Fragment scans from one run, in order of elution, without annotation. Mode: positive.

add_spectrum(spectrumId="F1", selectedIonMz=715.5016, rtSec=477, peaks=[(715.493,100.0),(367.360,6.2),(132.078,5.4),(713.423,5.0),(603.030,4.4),(643.410,4.3),(668.725,3.6),(675.325,3.6),(291.159,3.4),(241.215,3.2),(441.323,3.2),(444.799,3.2),(580.709,3.2),(217.143,3.1),(319.931,2.9),(436.043,2.9),(686.452,2.6),(597.439,2.5),(376.289,2.4),(599.422,2.4),(461.270,2.1),(309.286,1.9),(646.430,1.2),(390.984,1.1),(555.498,1.1),(276.928,1.0),(489.386,1.0),(439.070,0.9)])

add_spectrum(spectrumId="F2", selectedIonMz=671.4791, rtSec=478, peaks=[(671.470,100.0),(295.049,3.8),(493.279,3.8),(669.459,3.6),(648.901,3.5),(133.088,3.5),(383.236,3.0),(389.267,3.0),(367.274,3.0),(656.714,2.6),(170.114,2.5),(423.788,2.4),(227.156,2.2),(598.540,2.0),(668.949,2.0),(367.335,1.9),(669.398,1.9),(550.763,1.8),(483.385,1.7),(650.905,1.6),(394.277,1.5),(614.371,1.5),(652.646,1.4),(375.198,1.2),(213.945,0.7),(654.806,0.7)])

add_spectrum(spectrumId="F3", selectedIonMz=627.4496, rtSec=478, peaks=[(627.445,100.0),(613.894,4.5),(624.757,3.2),(137.129,3.1),(107.083,2.9),(386.675,2.6),(121.104,2.6),(512.762,2.6),(95.062,2.5),(604.357,2.5),(457.192,2.2),(279.121,2.0),(297.282,1.9),(337.304,1.9),(189.074,1.8),(596.364,1.8),(602.967,1.6),(613.343,1.6),(221.142,1.5),(331.171,1.2),(616.853,1.2),(597.515,1.1),(439.361,1.0),(538.778,0.9),(621.126,0.7),(97.033,0.6)])

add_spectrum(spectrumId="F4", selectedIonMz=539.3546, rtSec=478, peaks=[(539.352,100.0),(284.272,52.2),(464.291,50.7),(502.726,47.3),(311.291,46.9),(537.379,46.9),(318.050,42.0),(510.956,35.7),(281.118,29.9),(535.021,28.0),(399.233,26.1),(319.231,25.6),(537.283,25.6),(523.402,23.7),(224.790,8.2),(337.301,6.3)])

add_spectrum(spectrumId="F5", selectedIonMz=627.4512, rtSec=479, peaks=[(627.442,100.0),(283.262,6.0),(284.274,4.1),(95.087,3.9),(199.094,3.9),(529.820,3.9),(489.805,3.7),(513.652,3.6),(233.080,3.4),(339.350,3.3),(332.189,3.3),(625.422,3.0),(625.477,2.9),(462.898,2.7),(259.089,2.7),(460.814,2.3),(207.169,2.2),(421.355,2.2),(607.383,2.1),(530.773,1.9),(263.187,1.8),(445.214,1.8),(623.085,1.8),(485.772,1.7),(491.322,1.6),(588.984,1.5),(569.299,1.4),(613.681,1.2)])

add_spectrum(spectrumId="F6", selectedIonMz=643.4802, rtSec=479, peaks=[(643.474,100.0),(640.416,3.9),(641.399,2.5),(439.819,2.4),(640.912,2.4),(461.274,2.3),(115.962,2.2),(443.817,2.0),(558.769,1.9),(379.321,1.8),(559.756,1.6),(259.164,1.5),(641.496,1.4),(240.228,1.3),(641.439,1.2),(423.790,1.1),(599.752,1.1),(545.364,1.1),(548.819,1.0),(489.303,0.9),(626.733,0.9),(587.340,0.8),(637.624,0.8),(553.321,0.8),(283.261,0.7),(597.720,0.7),(445.936,0.7),(641.246,0.7)])

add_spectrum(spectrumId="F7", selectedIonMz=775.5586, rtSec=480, peaks=[(775.555,100.0),(773.958,11.8),(743.577,10.6),(161.134,10.5),(376.934,9.5),(728.610,9.5),(334.886,8.4),(573.352,8.2),(217.158,8.1),(705.743,7.9),(308.182,6.8),(516.094,6.8),(527.069,6.8),(309.281,6.7),(532.760,6.6),(757.676,5.7),(666.649,5.4),(710.464,5.4),(773.632,5.4),(501.980,4.9),(615.291,4.9),(740.472,4.9),(431.212,4.8),(400.829,4.7),(718.675,4.7),(662.684,4.5),(460.916,4.4),(719.696,4.4)])

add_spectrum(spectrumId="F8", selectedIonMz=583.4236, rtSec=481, peaks=[(583.420,100.0),(463.749,8.2),(381.304,5.7),(581.376,5.7),(562.806,5.5),(307.100,5.4),(337.322,5.4),(518.805,5.2),(270.248,4.9),(279.010,4.6),(520.831,4.2),(283.262,4.0),(226.208,3.7),(465.413,3.7),(507.283,3.7),(520.774,3.2),(337.161,2.9),(419.246,2.9),(487.899,2.4),(581.418,1.8),(508.856,1.2)])

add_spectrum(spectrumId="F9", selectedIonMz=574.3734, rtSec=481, peaks=[(574.370,100.0),(571.431,24.2),(572.424,21.5),(338.321,18.1),(555.421,16.8),(177.111,12.3),(323.274,11.5),(295.295,11.1),(469.383,10.9),(271.179,10.7),(437.236,10.3),(367.446,9.4),(572.366,8.9),(324.869,8.8),(337.300,8.6),(406.824,8.6),(560.771,7.1),(317.198,6.2),(140.954,4.5),(494.103,4.3),(510.812,3.4),(134.889,2.5),(342.858,2.5),(425.279,2.5)])

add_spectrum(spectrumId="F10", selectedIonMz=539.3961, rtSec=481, peaks=[(539.393,100.0),(337.314,14.0),(357.001,11.0),(283.261,9.7),(411.328,9.4),(312.298,8.8),(518.730,8.7),(266.006,8.3),(338.322,8.3),(282.288,7.3),(537.374,7.3),(239.961,6.3),(397.113,6.2),(490.697,6.2),(318.967,5.8),(442.806,5.6),(447.705,4.3),(508.134,4.1),(514.162,4.0),(512.098,3.8),(514.492,3.4),(512.942,3.1),(513.714,2.3),(509.809,1.8)])

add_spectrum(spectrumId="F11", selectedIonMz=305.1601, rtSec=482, peaks=[(305.156,100.0),(204.107,9.5),(155.085,9.2),(245.190,8.5),(280.916,8.5),(281.908,8.3)])

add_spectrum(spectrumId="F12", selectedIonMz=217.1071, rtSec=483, peaks=[(217.104,100.0),(176.116,11.7),(175.249,5.7),(192.967,3.6)])

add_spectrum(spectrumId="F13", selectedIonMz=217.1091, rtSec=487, peaks=[(217.106,100.0),(185.089,3.4),(112.014,1.1)])

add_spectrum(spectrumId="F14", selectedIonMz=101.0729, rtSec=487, peaks=[(101.071,100.0),(100.110,12.8),(100.051,6.3)])

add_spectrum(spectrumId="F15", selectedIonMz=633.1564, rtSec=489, peaks=[(633.150,100.0),(631.416,5.8),(117.095,5.0),(594.708,4.5),(631.471,4.3),(177.112,4.2),(164.903,3.2),(480.769,3.1),(459.109,2.8),(568.794,2.8),(382.814,2.8),(436.795,2.7),(559.771,2.7),(619.854,2.5),(616.667,2.3),(425.230,2.3),(585.165,2.2),(591.691,2.2),(355.057,2.0),(514.351,2.0),(549.767,1.8),(596.939,1.7),(566.876,1.6),(619.729,1.6),(618.788,1.5),(625.211,0.9)])

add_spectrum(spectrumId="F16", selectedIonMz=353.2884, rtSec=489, peaks=[(353.284,100.0),(97.103,49.5),(278.911,43.0),(231.181,32.3),(331.314,29.8),(351.211,28.7),(303.297,22.6),(299.860,22.2),(331.278,21.9),(305.169,21.5),(308.895,19.4)])

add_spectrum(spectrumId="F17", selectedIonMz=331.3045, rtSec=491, peaks=[(331.300,100.0),(99.062,22.3),(125.064,19.6),(307.866,18.5),(328.302,16.6),(329.240,15.3),(329.189,14.7),(313.276,13.6)])

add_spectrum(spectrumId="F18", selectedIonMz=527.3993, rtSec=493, peaks=[(527.393,100.0),(410.809,11.9),(168.031,8.1),(519.204,8.0),(490.969,7.5),(525.361,7.5),(524.342,7.0),(473.281,6.5),(499.155,5.6),(525.208,5.6),(218.937,4.7),(515.206,4.1),(500.814,4.0),(218.055,1.9)])

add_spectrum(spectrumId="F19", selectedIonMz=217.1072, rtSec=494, peaks=[(217.105,100.0),(174.953,6.6)])

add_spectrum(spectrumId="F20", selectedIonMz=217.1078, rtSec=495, peaks=[(217.105,100.0),(200.928,14.3),(80.943,10.8)])

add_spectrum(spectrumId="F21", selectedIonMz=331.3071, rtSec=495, peaks=[(331.303,100.0),(273.168,16.1),(80.947,15.8),(95.014,13.3),(312.292,13.0),(284.817,12.4),(313.916,11.9),(313.296,11.3),(329.233,9.8),(147.083,7.5),(264.886,5.5)])

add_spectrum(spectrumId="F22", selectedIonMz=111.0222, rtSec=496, peaks=[(110.076,100.0),(111.092,68.2)])

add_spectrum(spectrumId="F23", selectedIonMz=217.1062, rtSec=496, peaks=[(217.104,100.0),(82.946,11.2),(174.970,8.0),(79.063,2.9)])

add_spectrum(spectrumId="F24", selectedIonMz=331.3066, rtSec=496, peaks=[(331.304,100.0),(313.297,56.9),(147.080,27.1),(329.183,21.7),(106.085,19.7),(284.173,19.7),(149.099,17.5),(311.884,16.7),(303.272,16.5),(139.078,14.5)])

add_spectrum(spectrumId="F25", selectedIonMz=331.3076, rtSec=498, peaks=[(111.119,100.0),(313.304,95.2),(285.823,84.1),(308.860,70.7),(254.918,61.0),(284.816,57.3),(255.988,39.0),(283.136,24.4)])

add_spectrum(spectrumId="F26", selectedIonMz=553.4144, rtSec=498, peaks=[(553.410,100.0),(538.504,21.5),(82.951,21.1),(539.511,20.1),(513.484,19.3),(537.960,16.7),(243.940,15.3),(320.862,14.7),(177.108,12.5),(338.873,10.4),(231.205,10.0),(422.791,9.6),(415.866,9.4),(550.624,9.4),(534.727,7.6),(489.746,7.4),(456.844,7.2),(550.340,6.6),(457.432,4.0)])

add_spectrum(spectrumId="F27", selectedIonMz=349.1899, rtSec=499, peaks=[(294.861,100.0),(347.226,94.7),(262.867,51.3),(326.017,26.3)])

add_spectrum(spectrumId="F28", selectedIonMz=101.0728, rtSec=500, peaks=[(101.072,100.0),(88.024,21.9),(89.502,18.0)])

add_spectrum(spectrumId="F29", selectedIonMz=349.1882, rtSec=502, peaks=[(250.132,100.0),(347.164,93.3),(333.335,84.0),(325.892,82.7)])

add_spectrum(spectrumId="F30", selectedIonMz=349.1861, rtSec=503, peaks=[(349.182,100.0),(319.813,7.5),(162.906,6.7),(331.321,6.0),(347.175,3.1)])

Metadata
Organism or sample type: Homo sapiens
Mass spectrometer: maXis
Sample: material: facial skin swab; extract: ethanol-water 1:1; clinical group: healthy; method: C18 reverse phase, ESI positive, maXis
Project: Shiseido skin samples
